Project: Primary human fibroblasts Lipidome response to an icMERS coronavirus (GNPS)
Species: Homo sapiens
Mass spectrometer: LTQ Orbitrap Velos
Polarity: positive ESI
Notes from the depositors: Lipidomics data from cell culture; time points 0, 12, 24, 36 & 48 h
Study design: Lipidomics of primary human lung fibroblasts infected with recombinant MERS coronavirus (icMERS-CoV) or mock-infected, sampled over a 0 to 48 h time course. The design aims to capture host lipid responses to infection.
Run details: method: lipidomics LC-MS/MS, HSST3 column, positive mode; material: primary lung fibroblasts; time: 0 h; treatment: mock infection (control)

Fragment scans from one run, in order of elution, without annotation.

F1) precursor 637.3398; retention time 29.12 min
<peaks>
(133.0856,5),
(177.1115,2),
(297.1243,2),
(353.1866,34),
(525.1577,2),
(525.2229,6),
(581.2838,47),
(637.3416,100)
</peaks>

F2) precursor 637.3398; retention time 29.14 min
<peaks>
(353.2080,9),
(525.3090,5),
(581.3739,100),
(582.1923,4),
(629.0453,12)
</peaks>

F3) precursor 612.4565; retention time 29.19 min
<peaks>
(97.1010,4),
(117.0906,6),
(133.0855,56),
(149.0443,16),
(167.0544,4),
(177.1113,16),
(221.0834,20),
(222.0832,5),
(223.0796,9),
(239.0936,15),
(241.0904,6),
(281.0507,7),
(283.0476,6),
(285.0085,12),
(286.0089,5),
(287.0054,9),
(299.0605,13),
(300.0610,5),
(301.0579,10),
(355.0684,60),
(356.0690,35),
(357.0662,100),
(371.2262,4),
(402.9805,7),
(417.0335,13),
(420.9917,6),
(491.0509,6)
</peaks>

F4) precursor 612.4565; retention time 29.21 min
<peaks>
(355.1087,14),
(356.1031,10),
(357.0963,28),
(594.5247,5),
(595.5537,100)
</peaks>

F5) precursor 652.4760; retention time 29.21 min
<peaks>
(171.1372,100),
(199.1682,21),
(227.1994,99),
(309.2772,7),
(510.3663,7)
</peaks>

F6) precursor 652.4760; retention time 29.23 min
<peaks>
(171.0421,30),
(199.1339,13),
(227.1940,62),
(367.2961,5),
(447.2536,7),
(594.5081,54),
(597.3433,100),
(621.4680,7),
(634.4342,13),
(635.4662,24)
</peaks>

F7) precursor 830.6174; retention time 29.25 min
<peaks>
(311.3397,60),
(443.4761,4),
(812.9048,12),
(813.7417,100)
</peaks>

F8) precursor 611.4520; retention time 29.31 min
<peaks>
(149.0443,13),
(221.0834,22),
(222.0839,10),
(239.0939,13),
(240.0946,7),
(281.0502,8),
(282.0508,7),
(285.0087,12),
(286.0087,7),
(299.0607,15),
(300.0610,12),
(355.0685,70),
(356.0692,100),
(401.9834,9),
(415.0349,6),
(416.0351,11),
(419.9954,5),
(490.0544,5)
</peaks>

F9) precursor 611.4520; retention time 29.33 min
<peaks>
(355.1079,40),
(356.1134,57),
(357.0805,15),
(578.2759,6),
(593.6188,9),
(594.5322,100)
</peaks>

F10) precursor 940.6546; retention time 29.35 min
<peaks>
(199.1000,38),
(227.1262,100),
(331.2892,5),
(503.3922,5),
(566.2776,13),
(923.6274,42)
</peaks>

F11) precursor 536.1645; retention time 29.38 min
<peaks>
(149.0444,52),
(167.0550,16),
(221.0835,10),
(223.0630,10),
(239.0940,7),
(281.0504,59),
(299.0610,100),
(326.9644,5),
(341.0170,8),
(344.9752,21),
(359.0275,16),
(415.0355,45)
</peaks>

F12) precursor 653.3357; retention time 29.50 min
<peaks>
(597.2905,6),
(598.3655,5),
(637.3843,100)
</peaks>

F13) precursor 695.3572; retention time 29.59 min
<peaks>
(310.3030,5),
(311.3349,5),
(312.3236,6),
(403.3496,5),
(411.1994,5),
(425.2257,14),
(494.4778,6),
(503.3779,6),
(505.4837,6),
(537.5188,6),
(563.4762,12),
(571.5480,7),
(580.6898,7),
(593.4667,20),
(594.5144,28),
(597.6724,20),
(607.4555,7),
(609.7494,9),
(610.4879,9),
(619.4204,5),
(621.7092,12),
(625.9459,6),
(632.4785,5),
(634.3935,11),
(635.5825,37),
(636.5441,11),
(637.4258,46),
(639.5710,18),
(651.6160,6),
(658.5712,5),
(660.0283,11),
(663.5663,12),
(676.6906,30),
(677.5995,100),
(678.6411,15),
(686.4987,9)
</peaks>

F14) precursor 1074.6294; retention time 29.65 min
<peaks>
(265.3244,6),
(363.1779,4),
(549.5704,28),
(754.8949,5),
(832.9681,12),
(833.6963,100),
(844.5596,4),
(890.0657,8),
(890.9138,5),
(915.3181,7),
(931.5389,6),
(940.9656,8),
(946.8516,8),
(949.7356,4),
(965.6328,6),
(973.6010,5),
(975.1584,4),
(990.0090,5),
(990.9750,7),
(1001.1140,6),
(1016.7190,17),
(1023.3781,6),
(1038.7367,5),
(1039.9310,12),
(1056.7330,11),
(1057.8386,24),
(1065.6548,6)
</peaks>

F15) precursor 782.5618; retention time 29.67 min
<peaks>
(311.3307,18),
(723.5616,17),
(764.7423,9),
(765.6621,100)
</peaks>

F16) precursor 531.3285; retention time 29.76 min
<peaks>
(250.2327,24),
(371.3361,7),
(375.3856,5),
(377.3092,9),
(387.3279,7),
(400.3997,6),
(401.3307,9),
(419.3211,75),
(431.4803,6),
(443.4606,11),
(445.4579,7),
(455.4178,11),
(457.3911,7),
(460.3769,6),
(469.4301,6),
(471.4124,36),
(473.4604,25),
(475.5042,17),
(485.4205,8),
(487.5164,7),
(495.3540,10),
(496.5320,6),
(499.3616,9),
(513.4252,100),
(514.4475,30)
</peaks>

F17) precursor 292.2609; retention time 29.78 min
<peaks>
(123.0489,26),
(131.0179,7),
(133.1346,6),
(145.1245,4),
(164.1188,7),
(190.0977,7),
(192.0723,7),
(202.1371,10),
(232.1293,19),
(234.2000,14),
(236.1504,10),
(239.1276,6),
(249.2923,4),
(250.8533,5),
(257.0954,17),
(274.2426,68),
(275.1754,100),
(282.7343,12)
</peaks>

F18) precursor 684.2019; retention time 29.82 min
<peaks>
(149.0442,28),
(167.0547,8),
(221.0833,31),
(223.0627,6),
(225.0417,28),
(239.0937,22),
(281.0502,10),
(285.0084,21),
(299.0607,17),
(315.2260,10),
(341.0167,53),
(355.0684,52),
(359.0270,100),
(400.9829,10),
(418.9954,8),
(429.0868,26),
(475.0010,5)
</peaks>

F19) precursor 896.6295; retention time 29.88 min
<peaks>
(199.1211,56),
(227.1463,100),
(487.5254,8),
(711.8560,4),
(809.6007,9),
(878.7911,10),
(879.7457,41)
</peaks>

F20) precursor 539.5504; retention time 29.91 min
<peaks>
(104.1071,14),
(123.0409,8),
(149.0443,77),
(150.0433,22),
(151.0409,29),
(167.0546,27),
(168.0522,7),
(169.0521,8),
(184.0727,34),
(221.0834,14),
(223.0639,14),
(225.0592,7),
(270.2777,28),
(281.0495,32),
(282.0509,52),
(283.0476,48),
(283.2621,17),
(284.0466,39),
(284.2648,11),
(299.0607,51),
(300.0614,76),
(301.0580,100),
(302.0588,66),
(343.0135,7),
(345.9750,11),
(346.9728,26),
(347.9728,20),
(357.1356,7),
(360.0249,15),
(361.0233,18),
(362.0270,21),
(407.3468,9),
(416.0369,16),
(417.0338,25),
(418.0340,72),
(472.2294,8)
</peaks>

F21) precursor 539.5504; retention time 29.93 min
<peaks>
(270.2777,100),
(479.3883,9),
(481.4803,5),
(506.0933,19),
(507.2149,5),
(521.3716,20),
(522.2502,74),
(523.1654,10),
(539.5496,19)
</peaks>

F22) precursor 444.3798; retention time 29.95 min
<peaks>
(178.1533,4),
(188.1548,10),
(223.1077,18),
(224.0549,23),
(296.2971,6),
(311.2962,90),
(314.3720,4),
(318.1243,29),
(324.6805,4),
(359.2605,5),
(370.4130,4),
(371.3151,10),
(381.3254,5),
(384.2176,17),
(385.2732,10),
(387.4231,10),
(388.2852,36),
(398.4125,7),
(399.4048,8),
(408.4071,7),
(409.3423,7),
(416.4083,5),
(426.4314,100),
(427.3854,58),
(429.2127,9)
</peaks>

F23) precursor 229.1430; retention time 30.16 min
<peaks>
(176.1517,31),
(194.1736,77),
(211.1367,26),
(212.2157,100)
</peaks>

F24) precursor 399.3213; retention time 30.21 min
<peaks>
(128.9852,11),
(199.1411,11),
(255.1327,100),
(267.1656,5),
(273.2766,22),
(287.1867,7),
(299.1327,91),
(311.3168,10),
(315.2366,7),
(325.2567,5),
(339.2256,11),
(343.1987,34),
(353.2909,6),
(363.3419,4),
(371.2741,11),
(381.3580,44),
(382.3233,41)
</peaks>

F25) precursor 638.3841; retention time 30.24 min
<peaks>
(581.2630,16),
(582.3360,100),
(583.3307,6),
(620.5309,5),
(629.8025,4)
</peaks>

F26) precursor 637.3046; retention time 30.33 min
<peaks>
(581.3516,100)
</peaks>

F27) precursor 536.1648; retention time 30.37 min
<peaks>
(149.0443,51),
(167.0548,15),
(221.0833,11),
(223.0627,11),
(239.0937,7),
(281.0502,61),
(299.0607,100),
(326.9644,5),
(341.0166,8),
(344.9749,21),
(359.0270,17),
(415.0351,45)
</peaks>

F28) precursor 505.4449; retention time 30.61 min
<peaks>
(281.2089,28),
(351.3955,5),
(393.3622,100),
(487.5046,11),
(488.5107,6)
</peaks>

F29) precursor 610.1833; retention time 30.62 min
<peaks>
(149.0443,16),
(167.0548,4),
(171.1373,8),
(172.1408,4),
(221.0834,24),
(227.1997,8),
(228.2031,6),
(239.0939,15),
(281.0502,12),
(285.0087,26),
(299.0608,21),
(306.1801,5),
(307.1880,7),
(344.9754,4),
(355.0686,100),
(400.9835,10),
(415.0352,10),
(418.9937,7),
(526.3617,6)
</peaks>

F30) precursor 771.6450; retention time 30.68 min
<peaks>
(267.1520,16),
(371.2227,19),
(416.4359,19),
(442.6949,14),
(453.2801,13),
(465.3161,14),
(483.3951,13),
(487.4100,32),
(564.4755,15),
(595.4968,16),
(637.2660,22),
(639.4366,31),
(643.3329,27),
(655.8610,29),
(657.0394,18),
(667.5710,19),
(673.8015,65),
(682.4581,15),
(688.4865,15),
(692.7777,18),
(697.3613,15),
(708.5962,17),
(711.6003,40),
(712.6110,72),
(713.6902,35),
(717.4052,14),
(727.4187,19),
(733.9056,29),
(735.5334,31),
(736.6399,48),
(738.6550,17),
(739.7147,26),
(743.7542,19),
(753.7542,100),
(754.7443,52),
(757.5669,13)
</peaks>

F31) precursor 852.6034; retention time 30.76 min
<peaks>
(199.0749,59),
(227.1519,100),
(459.3060,6),
(765.6064,7),
(834.9817,6),
(835.6882,38)
</peaks>

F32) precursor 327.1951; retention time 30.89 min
<peaks>
(137.0283,10),
(175.0562,9),
(197.2440,5),
(209.2217,5),
(215.0272,51),
(243.1654,6),
(249.2374,15),
(250.9862,62),
(253.2371,6),
(257.3011,7),
(265.1749,25),
(267.1655,10),
(269.2684,6),
(271.1688,9),
(281.2653,4),
(282.1896,6),
(284.3397,5),
(285.3281,9),
(291.3021,13),
(309.2982,100)
</peaks>

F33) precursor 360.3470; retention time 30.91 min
<peaks>
(71.0972,4),
(97.0278,17),
(99.1234,15),
(109.1048,7),
(111.0701,8),
(113.0919,7),
(115.0589,100),
(127.1618,5),
(141.1852,5),
(151.1599,8),
(191.1408,13),
(192.1432,9),
(247.1184,5),
(255.2272,5),
(263.1435,6),
(304.2699,7),
(305.1176,41),
(307.1922,7),
(325.2854,6),
(342.3760,33),
(343.3116,34),
(360.3424,64)
</peaks>

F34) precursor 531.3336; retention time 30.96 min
<peaks>
(309.1599,25),
(401.1877,5),
(418.2908,5),
(419.1942,9),
(419.2987,4),
(441.2545,11),
(443.2330,7),
(475.2582,100)
</peaks>

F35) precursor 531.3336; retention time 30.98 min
<peaks>
(441.3529,5),
(457.4526,5),
(471.4410,6),
(475.3360,100),
(513.5081,19),
(514.3796,5)
</peaks>

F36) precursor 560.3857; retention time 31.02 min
<peaks>
(285.1510,5),
(325.1661,7),
(342.3391,6),
(345.3125,5),
(360.3863,6),
(395.7582,7),
(397.4855,13),
(400.3529,7),
(402.4935,8),
(421.4949,13),
(428.4768,9),
(431.1242,8),
(437.3693,7),
(446.3838,5),
(448.4321,14),
(456.4575,5),
(473.3891,17),
(474.3573,4),
(475.3697,15),
(486.3326,5),
(497.4471,10),
(500.3654,21),
(501.5084,17),
(502.4079,8),
(504.4076,9),
(511.1235,5),
(513.5063,6),
(515.7551,13),
(524.8577,16),
(525.5626,9),
(528.4293,6),
(541.6727,26),
(542.4843,83),
(543.3849,100),
(551.5016,6),
(552.5071,8)
</peaks>

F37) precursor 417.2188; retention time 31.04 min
<peaks>
(305.1986,4),
(319.1761,5),
(361.2180,100),
(363.2213,13),
(375.2585,9),
(399.3999,11)
</peaks>

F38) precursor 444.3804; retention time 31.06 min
<peaks>
(195.2386,4),
(205.1292,4),
(223.1694,21),
(224.2013,14),
(311.3609,40),
(318.3453,9),
(325.3566,12),
(332.2390,7),
(356.3934,5),
(359.2607,6),
(369.3208,4),
(371.4423,13),
(384.3622,7),
(385.3472,5),
(386.4079,8),
(388.3561,15),
(399.4629,9),
(408.4338,8),
(409.3325,10),
(414.9950,4),
(426.5001,94),
(427.3840,100),
(428.3316,10),
(429.3206,19)
</peaks>

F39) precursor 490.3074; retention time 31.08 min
<peaks>
(351.3172,8),
(364.3044,6),
(378.3239,4),
(399.3777,7),
(402.1227,5),
(405.2475,5),
(416.2919,8),
(430.4566,9),
(431.7061,4),
(432.4245,5),
(433.3262,4),
(434.3510,12),
(446.3723,7),
(447.5367,5),
(454.4614,8),
(455.3657,18),
(472.3978,100),
(473.3897,54)
</peaks>

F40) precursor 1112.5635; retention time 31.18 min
<peaks>
(273.2635,25),
(339.2320,12),
(345.2068,32),
(401.2829,20),
(460.3003,35),
(580.5327,13),
(595.5387,22),
(608.1636,21),
(615.4971,15),
(625.4801,12),
(742.4830,12),
(748.6918,23),
(760.4902,25),
(772.7980,24),
(794.7306,15),
(795.7031,24),
(806.7404,18),
(817.9022,17),
(860.5131,30),
(871.0682,16),
(882.8391,25),
(895.5826,14),
(904.6515,15),
(962.5380,39),
(969.0725,12),
(969.8190,43),
(976.6610,12),
(982.9198,19),
(1012.3391,40),
(1025.5709,32),
(1027.8005,68),
(1030.3103,39),
(1052.5337,12),
(1055.5033,27),
(1062.8267,13),
(1095.8983,100)
</peaks>
